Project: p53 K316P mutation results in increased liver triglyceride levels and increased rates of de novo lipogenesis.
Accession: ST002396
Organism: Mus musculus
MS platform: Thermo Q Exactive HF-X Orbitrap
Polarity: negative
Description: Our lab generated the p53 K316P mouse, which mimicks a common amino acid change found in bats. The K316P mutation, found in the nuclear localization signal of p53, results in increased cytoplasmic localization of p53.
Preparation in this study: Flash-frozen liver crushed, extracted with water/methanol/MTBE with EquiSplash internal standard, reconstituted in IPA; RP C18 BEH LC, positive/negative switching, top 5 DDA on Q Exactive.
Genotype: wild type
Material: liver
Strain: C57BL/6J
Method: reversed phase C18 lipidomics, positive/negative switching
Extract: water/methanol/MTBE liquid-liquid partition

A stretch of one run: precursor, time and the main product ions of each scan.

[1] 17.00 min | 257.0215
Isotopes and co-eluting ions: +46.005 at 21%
        mz  Abundance
   61.0121         18
   92.9944          9
  213.0141        100
  216.9899         37
  236.9958         12
  257.0219         54

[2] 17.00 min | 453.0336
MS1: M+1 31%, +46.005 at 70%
        mz  Abundance
   52.0607         10
   60.9628         21
  112.9847         19
  143.0109         41
  213.0141         65
  214.9245         91
  239.0112         13
  287.8136          9
  302.1911         20
  453.0360        100

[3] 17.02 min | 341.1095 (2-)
        mz  Abundance
   59.0127         66
   61.0076         22
   71.0127         30
   89.0233        100
  101.0233         25
  113.0235         26
  119.0340         31
  179.0558         16
  300.9901         15
  320.9967         18

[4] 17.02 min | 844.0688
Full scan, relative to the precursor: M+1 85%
        mz  Abundance
   61.0056        100
   61.0085         81
   65.0825         58
  121.1090         54
  510.6869         62
  703.0191         77

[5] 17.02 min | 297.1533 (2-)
        mz  Abundance
   61.0061          4
   78.0552          2
  183.0116         10
  183.1395          3
  184.0191          2
  228.9892          5
  253.8271          2
  256.9843          5
  276.9884          9
  297.1533        100

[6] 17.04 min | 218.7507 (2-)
        mz  Abundance
   59.3503         19
   61.0055         42
   85.9313         20
  132.9900         20
  154.9928         20
  170.9872         61
  178.9930         62
  198.9822        100
  199.0000         61
  216.1239         19

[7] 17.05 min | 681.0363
        mz  Abundance
   61.0062         63
   86.0113         33
  153.8038         30
  218.0458         35
  302.1930         78
  373.9362         41
  681.0339        100

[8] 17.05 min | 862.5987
        mz  Abundance
   61.0129         80
  213.0141        100
  340.9498         48

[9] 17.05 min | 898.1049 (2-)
        mz  Abundance
  135.4171         19
  158.9248         27
  199.1691         32
  227.2014        100
  679.4033         32
  783.4840         22
 1505.3356         21

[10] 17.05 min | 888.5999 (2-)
        mz  Abundance
  134.3026         24
  134.5292         26
  137.7952         25
  227.2014        100
  302.6033         28
  412.1681         26
 1117.6068         35
 1244.1122         31

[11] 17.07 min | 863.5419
        mz  Abundance
   61.0032         49
   61.0065        100
  213.0143         98
  542.3516         45
  800.3501         51

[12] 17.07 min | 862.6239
        mz  Abundance
   61.0069        100
   72.0777         33
  213.0148         64
  623.2187         36
  703.4813         43

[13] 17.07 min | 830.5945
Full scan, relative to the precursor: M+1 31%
        mz  Abundance
   61.0037        100
   62.1352         42
   87.2296         50
  103.9894         49
  118.2087         51
  214.8930         49

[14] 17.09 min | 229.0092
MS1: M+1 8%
        mz  Abundance
  229.0091        100

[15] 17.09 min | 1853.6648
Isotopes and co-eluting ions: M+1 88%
        mz  Abundance
  175.4010         25
  216.4763         89
  216.5013         55
  495.4560         50
  539.4460        100
  540.4449         41
  553.1522         28

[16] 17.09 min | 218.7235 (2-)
        mz  Abundance
   60.8353         24
  132.9899         23
  154.9907         19
  170.9864         36
  178.9913         45
  180.8945         18
  190.9913         32
  198.9810        100
  198.9991         39
  215.6679         92

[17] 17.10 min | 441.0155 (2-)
        mz  Abundance
   59.1783          8
   59.2089          8
   60.8321         13
   96.9587         20
  182.3108          8
  215.6409         24
  215.6670         24
  419.5543          8
  441.0174        100
  458.1501         11

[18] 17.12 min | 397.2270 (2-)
        mz  Abundance
   53.0770          7
   61.0068         19
   71.8024          7
   96.9592         30
   97.0567          7
  272.9967          7
  301.3667          7
  326.1943          7
  376.9913          8
  397.2267        100

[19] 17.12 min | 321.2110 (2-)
        mz  Abundance
   59.5007          3
   60.7348          4
   96.9591         42
  115.3832          3
  204.9888          4
  216.8815         11
  254.9872          6
  280.9811          4
  300.9916          9
  321.2110        100

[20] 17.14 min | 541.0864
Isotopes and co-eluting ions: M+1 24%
        mz  Abundance
  147.9657          4
  169.8272          5
  195.0231         14
  212.9919          8
  213.0142         88
  221.1890          4
  231.0250          4
  257.0045          5
  497.0171          8
  497.0960        100

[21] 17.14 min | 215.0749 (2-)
        mz  Abundance
   54.3530         15
   57.2038         14
   61.0133         34
   92.0829         16
  125.8725         17
  128.9945         28
  161.3687         14
  166.9922         52
  194.9868        100
  195.0053         26

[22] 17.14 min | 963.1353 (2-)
        mz  Abundance
  210.0172         89
  215.2749        100
  215.2998         63
  225.1840         21
  227.2016         86
  267.6343         27
  385.5278         23
  543.3412         24
  566.4172         29
  608.9550         27

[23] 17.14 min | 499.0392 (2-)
        mz  Abundance
   52.3095         19
   53.7540         16
   55.3065         17
   60.8832         28
  104.3857         17
  213.0145         27
  215.2699        100
  302.2404         17
  315.6279         17
  453.0346         68

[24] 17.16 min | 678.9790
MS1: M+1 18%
        mz  Abundance
   59.9773          3
   61.0146          8
  166.9918        100
  302.1823          4
  314.9850         16
  667.7299          4
  678.9774         14

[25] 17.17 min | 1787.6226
        mz  Abundance
  216.6780         98
  359.7065         25
  374.7583         21
  497.4721         44
  541.4655        100
  555.8640         23
  559.4724         25
  676.2050         22
  699.5473         22
  972.5854         21

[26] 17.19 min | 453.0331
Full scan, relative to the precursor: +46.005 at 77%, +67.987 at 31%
        mz  Abundance
   86.0174          6
  112.9843         13
  143.0107         28
  213.0141         46
  217.9459         25
  239.0122          7
  331.2409          8
  361.2617          7
  453.0353        100

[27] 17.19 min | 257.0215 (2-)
        mz  Abundance
   61.0141         15
   71.5067          9
   76.4764          9
  141.5188          9
  213.0140        100
  216.9889         19
  228.9893         17
  230.0356          9
  236.9965         12
  257.0210         47

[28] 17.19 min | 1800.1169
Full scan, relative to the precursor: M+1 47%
        mz  Abundance
  158.9240         90
  302.1616         90
  302.1796         89
  338.9890         66
 1800.0916        100

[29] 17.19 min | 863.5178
        mz  Abundance
   61.0023         84
   61.0052        100
   83.0494         70
  213.0147         96

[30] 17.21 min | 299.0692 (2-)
        mz  Abundance
   61.0068         14
   89.5941          6
  213.0156          7
  230.9871          7
  238.9939          7
  253.2540          8
  257.0219        100
  278.9856         53
  291.6447          6
  299.0684         47

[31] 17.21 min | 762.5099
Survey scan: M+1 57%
        mz  Abundance
   61.0079        100
   68.9340         70
   88.9806         61
  169.1813         64
  199.2248         65
  200.1025         62

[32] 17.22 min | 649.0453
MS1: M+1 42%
        mz  Abundance
   61.0102         33
   78.0120         12
  118.8511         11
  216.8641         13
  302.2404         19
  435.0254         24
  642.2974         16
  649.0470        100

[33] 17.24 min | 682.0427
        mz  Abundance
   77.9841         34
  143.0114         46
  186.9092         38
  453.0331        100
  671.6869         40
  682.0434         84

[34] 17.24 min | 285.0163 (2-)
        mz  Abundance
   75.9021         10
  178.9924         12
  213.0146         11
  216.9892         23
  217.4170         18
  221.0439         11
  244.9837         28
  257.0212        100
  264.9898         39
  302.2386         17

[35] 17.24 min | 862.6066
        mz  Abundance
   61.0123        100
  213.0151         53
  302.1929         69
  393.1170         47
  475.8484         53
  503.3032         53
  686.3271         45

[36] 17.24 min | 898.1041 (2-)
        mz  Abundance
  199.1713         25
  217.2289         84
  227.2011        100
  266.9435         20
  542.3959         32
  783.5007         37
  783.9939         27

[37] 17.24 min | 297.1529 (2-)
        mz  Abundance
   60.7169          4
  183.0114         10
  217.2282          8
  228.9899          4
  236.9959          2
  248.9961          3
  256.9836          7
  276.9907          7
  279.2332          2
  297.1530        100

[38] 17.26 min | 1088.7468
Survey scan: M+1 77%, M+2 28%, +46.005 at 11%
        mz  Abundance
  143.1171         54
  155.0819         70
  183.1145         42
  197.1289         97
  217.0330        100
  225.1613         40
  256.2049         42
  508.3504         48
  893.6243         43
 1088.7422         62

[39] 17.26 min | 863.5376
        mz  Abundance
   61.0060         90
   74.9582         38
  213.0135        100
  223.7726         52
  305.3385         43
  335.8686         41
  338.7945         41
  382.7081         51
  576.8735         44

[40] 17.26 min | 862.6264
        mz  Abundance
  143.0692         30
  213.0147         76
  217.1661        100

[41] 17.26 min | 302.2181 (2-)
        mz  Abundance
   57.1433         34
   60.7204         58
   77.2195         33
   87.0293         31
   92.4580         31
   96.6977         32
  112.3921         33
  217.1374        100
  254.3458         33
  257.0195         44

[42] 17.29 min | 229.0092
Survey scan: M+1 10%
        mz  Abundance
  229.0090        100

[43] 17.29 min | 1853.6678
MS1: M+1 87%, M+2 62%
        mz  Abundance
  180.7984         23
  216.0702         29
  216.4816        100
  264.9631         23
  495.4618         26
  539.4490         76
  561.9357         26
 1416.4352         31
 1447.3723         24
 1641.2019         27

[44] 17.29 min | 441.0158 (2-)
        mz  Abundance
   57.1005          6
   60.9613         12
   69.3064          5
   96.9590         17
  102.1236          6
  214.9342         45
  264.2636          7
  360.3300          7
  441.0154        100

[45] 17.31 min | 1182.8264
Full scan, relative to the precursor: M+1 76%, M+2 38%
        mz  Abundance
   83.0667         66
  143.1185         68
  155.0816         83
  174.9574         61
  197.1306        100
  308.9165         70
  322.1953         61
  843.7716         67

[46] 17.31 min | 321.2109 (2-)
        mz  Abundance
   61.0096          4
   61.0124          3
   96.9591         45
  254.9855          4
  260.9962          4
  272.9980          4
  280.9842          4
  300.9912          8
  302.2375          8
  321.2108        100

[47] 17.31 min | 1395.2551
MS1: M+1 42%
        mz  Abundance
  106.9169         80
  123.0742         84
  471.4309         80
  708.8564        100

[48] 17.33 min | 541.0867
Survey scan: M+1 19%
        mz  Abundance
  144.9648          5
  195.0244         10
  213.0146         80
  257.0061          8
  379.2637          4
  497.0962        100

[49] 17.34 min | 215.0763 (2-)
        mz  Abundance
   60.6544         24
   95.0832         19
  116.9950         20
  125.8727         23
  128.9946         34
  166.9918         72
  175.0007         22
  194.9868        100
  195.0051         37
  218.9331         44

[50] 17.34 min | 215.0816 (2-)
        mz  Abundance
   60.6544         20
  116.9948         27
  117.9090         21
  125.8726         20
  128.9950         49
  153.1284         19
  166.9921         73
  194.9871        100
  195.0058         28
  218.9291         38

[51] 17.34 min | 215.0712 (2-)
        mz  Abundance
   65.9525         22
   68.7105         20
  142.6644         19
  166.9917         74
  170.9422         23
  190.9746         21
  194.9875        100
  218.9281         38

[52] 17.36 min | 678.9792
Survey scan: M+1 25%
        mz  Abundance
   53.9826          3
   60.0398          3
   61.0157          6
  166.9919        100
  193.2098          3
  218.2703          4
  314.9867         14
  326.1116          4
  512.7656          4
  678.9775         12

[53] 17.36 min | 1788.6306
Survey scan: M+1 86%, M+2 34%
        mz  Abundance
  145.9099         41
  499.4844        100
  624.6217         52

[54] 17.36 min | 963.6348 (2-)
        mz  Abundance
  134.0640         21
  158.9254         25
  210.0170        100
  225.5419         30
  227.2011        100
  747.1958         26
 1543.6979         30

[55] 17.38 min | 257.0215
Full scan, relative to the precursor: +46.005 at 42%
        mz  Abundance
   61.0148         13
  208.9831         11
  213.0144        100
  216.9892         29
  228.9891          9
  236.9961         10
  257.0255         59

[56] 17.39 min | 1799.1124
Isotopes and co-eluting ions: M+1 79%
        mz  Abundance
  146.8181         15
  157.4198         14
  158.9243         22
  162.3877         16
  215.5776        100
  250.8668         14
  296.7841         16
  709.8307         16
 1055.3607         17
 1792.2448         20

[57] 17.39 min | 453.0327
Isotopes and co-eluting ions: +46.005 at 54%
        mz  Abundance
   61.0062         12
   77.0018          7
   94.0859          7
  112.9842         14
  114.9156          6
  143.0097         21
  213.0146         41
  302.1919         11
  367.1786          8
  453.0349        100

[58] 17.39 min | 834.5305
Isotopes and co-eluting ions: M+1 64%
        mz  Abundance
   61.0013        100
   61.0044         91
  249.0883         52
  283.2643         73
  302.2343         96
  330.7637         60
  780.1504         67

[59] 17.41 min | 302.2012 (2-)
        mz  Abundance
   52.2869         41
   53.1517         40
   61.0070        100
  216.9887         65

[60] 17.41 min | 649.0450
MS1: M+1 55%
        mz  Abundance
   78.0652         14
  217.2050         58
  412.2431         14
  435.0207         17
  591.7083         14
  649.0453        100

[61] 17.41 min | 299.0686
        mz  Abundance
   61.0061          7
  213.0156         13
  232.9837          7
  238.9940          7
  253.2548          7
  257.0215        100
  278.9841         43
  299.0688         56

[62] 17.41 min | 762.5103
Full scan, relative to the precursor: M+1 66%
        mz  Abundance
   61.0033        100
  142.1591         47
  159.1217         33
  159.1950         36
  168.0407         36
  184.1283         37
  302.2407         82
  650.7448         43

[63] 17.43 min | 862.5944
        mz  Abundance
   61.0118         83
   70.9901         34
  213.0141        100
  280.0371         39
  349.8590         38

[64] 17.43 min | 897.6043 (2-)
        mz  Abundance
  156.1987         28
  227.2021        100
  679.4127         60
  714.9761         31
  824.8512         27
  876.9877         27
  894.9042         32
 1031.7612         28
 1032.1042         30
 1435.1912         30

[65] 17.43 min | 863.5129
        mz  Abundance
   61.0031         73
  110.1302         37
  161.0842         34
  213.0150        100
  302.2406         70
  316.6568         40
  703.6984         47

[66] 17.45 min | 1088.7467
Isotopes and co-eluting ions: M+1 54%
        mz  Abundance
  143.1181         38
  155.0815         31
  157.1331         14
  197.1287         46
  217.0334         46
  737.5269         21
  751.3100         14
  893.6133         39
 1088.7416        100

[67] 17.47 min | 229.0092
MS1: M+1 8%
        mz  Abundance
  229.0091        100

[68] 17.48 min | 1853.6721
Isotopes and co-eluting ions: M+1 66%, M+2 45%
        mz  Abundance
  147.3358         16
  159.5596         21
  179.9607         16
  215.2796        100
  281.3385         18
  322.7222         19
  539.4472         53
  609.2552         18
 1080.7224         22
 1576.0303         19

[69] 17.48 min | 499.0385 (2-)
        mz  Abundance
   60.8342         32
  157.3079         19
  213.0145         26
  215.6493         23
  215.6747         80
  227.2367         19
  302.1962         24
  338.3878         19
  380.5400         20
  453.0318        100

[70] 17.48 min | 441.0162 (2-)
        mz  Abundance
   50.8889          5
   58.9745          5
   61.0072         17
   73.0111          6
   74.7609          6
   96.9582         11
  113.7673          6
  171.6967          6
  381.4132          6
  441.0164        100

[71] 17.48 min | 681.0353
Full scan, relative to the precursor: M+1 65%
        mz  Abundance
   61.0017         51
   61.0046         56
  155.8015         36
  164.1649         37
  179.8703         35
  620.1377         39
  681.0342        100

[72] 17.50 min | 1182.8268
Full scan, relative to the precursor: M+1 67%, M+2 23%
        mz  Abundance
   83.8680         66
  140.0921         60
  152.8048         64
  197.1290        100
  249.1634         60
  282.2515         65
  531.2673         55
  567.0327         62
  891.4457         65

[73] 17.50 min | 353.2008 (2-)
        mz  Abundance
   50.6716          4
   60.7958          4
   66.2085          4
   68.8050          4
   79.9567          4
   96.9592         29
  216.0386         18
  266.9846          4
  303.1904          3
  353.2011        100

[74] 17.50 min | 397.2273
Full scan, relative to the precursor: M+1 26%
        mz  Abundance
   96.9590         33
  109.9726         10
  124.9039         11
  206.2271         11
  216.0158         44
  216.0408         25
  356.9855         17
  397.2282        100

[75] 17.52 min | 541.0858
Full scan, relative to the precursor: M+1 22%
        mz  Abundance
   97.0718          5
  112.9671          4
  144.9641          4
  146.8682          4
  177.1219          5
  185.0213          5
  195.0237          8
  213.0139         78
  257.0041          8
  497.0966        100

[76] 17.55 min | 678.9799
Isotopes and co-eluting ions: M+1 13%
        mz  Abundance
   52.9889          3
   61.0137          5
  166.9921        100
  174.2091          4
  221.7945          3
  295.7125          4
  302.1865         11
  314.9862         15
  678.9792         11

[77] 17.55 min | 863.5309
        mz  Abundance
   61.0125        100
   61.0157         55
  213.0140         73
  342.0644         48
  403.4042         48
  437.4688         63
  467.4523         49

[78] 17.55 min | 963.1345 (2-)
        mz  Abundance
  168.8172         30
  190.7834         34
  196.5282         29
  210.0168         92
  227.2008        100
  261.8887         31
  411.6883         30
  486.6533         30
  830.9413         29
  849.0350         38

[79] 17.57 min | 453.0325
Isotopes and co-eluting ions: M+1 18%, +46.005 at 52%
        mz  Abundance
   61.9843          7
   90.9255          7
   92.9945          9
  112.9845         39
  137.1411          7
  143.0101         24
  146.8180          8
  213.0146         44
  352.0541          8
  453.0344        100

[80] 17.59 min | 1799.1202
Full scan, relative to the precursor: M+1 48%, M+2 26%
        mz  Abundance
  157.0180         45
  158.9233         45
  246.5790         45
  342.7926         47
  476.6399         54
  713.2288        100
  959.8209         58
 1559.6732         56

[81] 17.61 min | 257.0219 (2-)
        mz  Abundance
   61.0042         12
   61.0073          9
  128.0693         10
  138.6093         11
  167.6341         10
  213.0146        100
  216.9898         20
  228.9882         11
  236.9961         14
  257.0255         65

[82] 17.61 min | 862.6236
        mz  Abundance
   61.0052         70
  130.8627         42
  213.0145        100
  293.1008         44

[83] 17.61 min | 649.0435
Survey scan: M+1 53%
        mz  Abundance
   61.0026         22
   96.9103         14
  302.2364         16
  649.0447        100

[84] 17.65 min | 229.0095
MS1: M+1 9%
        mz  Abundance
  229.0094        100

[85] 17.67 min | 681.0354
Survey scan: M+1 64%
        mz  Abundance
  110.0112         27
  128.9654         22
  133.9128         26
  217.0250        100
  681.0453         40

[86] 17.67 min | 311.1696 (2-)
        mz  Abundance
   60.8843          3
  174.9547          1
  183.0118          8
  184.0185          2
  185.3596          1
  215.2694          2
  215.2944          6
  240.9922          2
  290.9866          5
  311.1691        100

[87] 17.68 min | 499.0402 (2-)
        mz  Abundance
   53.9360         14
   60.8818         29
   64.3787         13
   71.8003         13
   73.7747         13
   81.1025         13
  156.9583         14
  215.2759        100
  302.1975         16
  453.0325         82

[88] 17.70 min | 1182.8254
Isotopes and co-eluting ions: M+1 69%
        mz  Abundance
  216.9053         29
  325.9200         32
  352.1201         28
  367.0288         31
  422.0037         32
  987.6943         35
 1165.9454         34
 1182.8278        100

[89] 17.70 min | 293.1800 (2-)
        mz  Abundance
   96.9589         55
  193.1585          3
  218.8345          2
  229.0291          3
  242.9855          2
  252.9891          3
  293.1793        100

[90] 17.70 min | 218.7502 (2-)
        mz  Abundance
   58.8487         21
   60.7078         28
   94.0703         20
  132.9899         34
  154.9917         25
  170.9865         64
  173.1603         24
  178.9920         41
  198.9818        100
  198.9987         39

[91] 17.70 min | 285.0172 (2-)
        mz  Abundance
   60.9614         24
   93.7829         13
  178.9909         14
  214.9071         20
  214.9316         77
  244.9835         17
  257.0219        100
  264.9907         31
  266.3229         12
  308.4096         12

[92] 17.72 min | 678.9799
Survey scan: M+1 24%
        mz  Abundance
   60.9200          3
   60.9231          8
  166.9921        100
  181.9129          3
  215.0814         30
  314.9854         19
  385.1680          4
  593.2917          5
  678.9861          9

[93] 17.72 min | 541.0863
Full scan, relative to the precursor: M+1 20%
        mz  Abundance
   98.9659          4
  151.0953          4
  153.0097          5
  168.8242          4
  195.0241          9
  213.0143         84
  266.7753          5
  497.0970        100

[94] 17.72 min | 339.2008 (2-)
        mz  Abundance
   53.5669          3
   60.7480          5
   86.5776          4
  106.9659          4
  183.0116         10
  216.6492         14
  318.9826          5
  339.2002        100

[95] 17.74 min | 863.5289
        mz  Abundance
   61.0061         53
  140.9201         21
  213.0145        100
  262.0410         28
  356.1853         24
  703.3190         30

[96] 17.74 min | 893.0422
        mz  Abundance
   82.1124         30
  218.8295        100
  229.0433         33
  383.1456         40
  677.9075         33

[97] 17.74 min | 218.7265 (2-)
        mz  Abundance
   61.0117         23
   61.0145         30
  132.9896         32
  139.8157         24
  154.9913         37
  170.9868         44
  178.9922         52
  190.9917         27
  198.9814        100
  198.9999         52

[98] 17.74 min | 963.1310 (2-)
        mz  Abundance
  152.0889         36
  181.2488         36
  210.0171        100
  227.2008         71
  240.7516         38
  444.2139         38
  485.5340         37
 1431.8185         40

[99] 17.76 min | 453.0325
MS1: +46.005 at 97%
        mz  Abundance
   91.0521          7
  112.9846         24
  143.0106         18
  213.0143         53
  239.0148         11
  379.7318          7
  396.8631          9
  453.0351        100

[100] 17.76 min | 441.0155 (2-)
        mz  Abundance
   50.7653          5
   60.6555          7
  108.3112          6
  111.2933          5
  113.6203          6
  172.8354          5
  218.9160         15
  223.5780          5
  307.0112          6
  441.0165        100

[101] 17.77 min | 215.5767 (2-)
        mz  Abundance
   54.7840         40
   76.6608         33
  128.9941         47
  166.9912         65
  194.9861         94
  195.0046         35
  195.9906         39
  209.2402         33
  218.4095         35
  218.9188        100

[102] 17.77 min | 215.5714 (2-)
        mz  Abundance
   80.8260         33
  116.1933         40
  125.8725         66
  141.0725         33
  166.9918         67
  185.0975         35
  194.9866        100
  195.0043         37
  211.4539         37
  218.9063         92

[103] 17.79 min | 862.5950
        mz  Abundance
   61.0067         74
  128.0639         39
  213.0141        100
  278.7065         39
  296.7747         37
  573.5099         37
  806.5875         36

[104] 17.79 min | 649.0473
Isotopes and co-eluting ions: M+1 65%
        mz  Abundance
   61.0056         22
  179.8151         13
  206.8712         14
  423.7348         15
  435.0197         31
  649.0458        100

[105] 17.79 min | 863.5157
        mz  Abundance
   61.0326         39
  213.0147         82
  217.1896         75
  217.2147        100

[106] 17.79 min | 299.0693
        mz  Abundance
   61.0078         12
   61.0107         11
  213.0158         14
  230.9874          9
  232.9849         10
  238.9919          9
  257.0214        100
  258.8069          8
  278.9849         55
  299.0682         57

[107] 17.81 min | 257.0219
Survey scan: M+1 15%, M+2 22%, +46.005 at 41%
        mz  Abundance
   61.0135         20
   68.9613          6
   98.1285          6
  116.0498          6
  165.1797          7
  210.1103          8
  213.0145         83
  216.9892         15
  236.9960         10
  257.0247        100

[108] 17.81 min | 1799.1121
        mz  Abundance
  166.6179         52
  206.8501         56
  288.0723         51
  288.1639         58
  293.3801         63
  336.9454         54
  402.6483         54
  643.5399         57
  713.1794        100
 1084.5980         53

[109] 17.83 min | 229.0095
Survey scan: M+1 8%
        mz  Abundance
  229.0094        100

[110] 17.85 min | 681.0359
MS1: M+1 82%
        mz  Abundance
   61.0031         51
  213.0130         28
  214.2400         29
  248.8553         23
  263.2402         24
  405.2241         27
  609.8074         24
  623.9891         24
  639.2700         28
  681.0309        100

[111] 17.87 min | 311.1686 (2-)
        mz  Abundance
   60.7268          2
  156.6469          2
  173.2859          2
  183.0108         11
  184.0200          3
  217.0073          7
  217.0318          3
  250.9934          3
  290.9864          7
  311.1688        100

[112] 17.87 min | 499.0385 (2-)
        mz  Abundance
   60.8822         28
  113.1333         16
  121.7542         17
  213.0142         17
  215.2649         65
  215.2902         27
  399.3212         17
  453.0344        100
  456.7180         16

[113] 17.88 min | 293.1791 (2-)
        mz  Abundance
   60.7070          3
   92.9945          3
   96.9589         46
  193.1592          4
  217.4262          8
  229.0283          4
  244.9843          3
  252.9918          5
  272.9940          4
  293.1794        100

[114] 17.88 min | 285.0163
        mz  Abundance
   61.0075         18
  135.9509          7
  138.9035          8
  178.9929          8
  216.9881         12
  244.9834         19
  257.0219        100
  264.9906         30

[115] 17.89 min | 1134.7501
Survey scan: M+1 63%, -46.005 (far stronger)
        mz  Abundance
  174.6798         70
  227.3722         80
  294.6323         83
  364.3956         88
  705.7053        100
  840.0090         83

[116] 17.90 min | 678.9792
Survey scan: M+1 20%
        mz  Abundance
   60.9204          8
   60.9234         10
  166.9919        100
  186.0657          7
  215.0599         14
  215.0858         38
  314.9868         20
  678.9778         14

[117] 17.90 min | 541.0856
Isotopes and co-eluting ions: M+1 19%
        mz  Abundance
   60.9199         11
   66.9959          6
  167.1876          6
  182.8120          7
  195.0234         11
  212.2633          6
  213.0139         70
  215.0683         49
  493.3109          7
  497.0966        100

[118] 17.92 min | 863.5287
        mz  Abundance
   61.0140         75
  213.0136        100
  552.0472         33
  568.5150         31
  707.8809         40
  830.4798         32
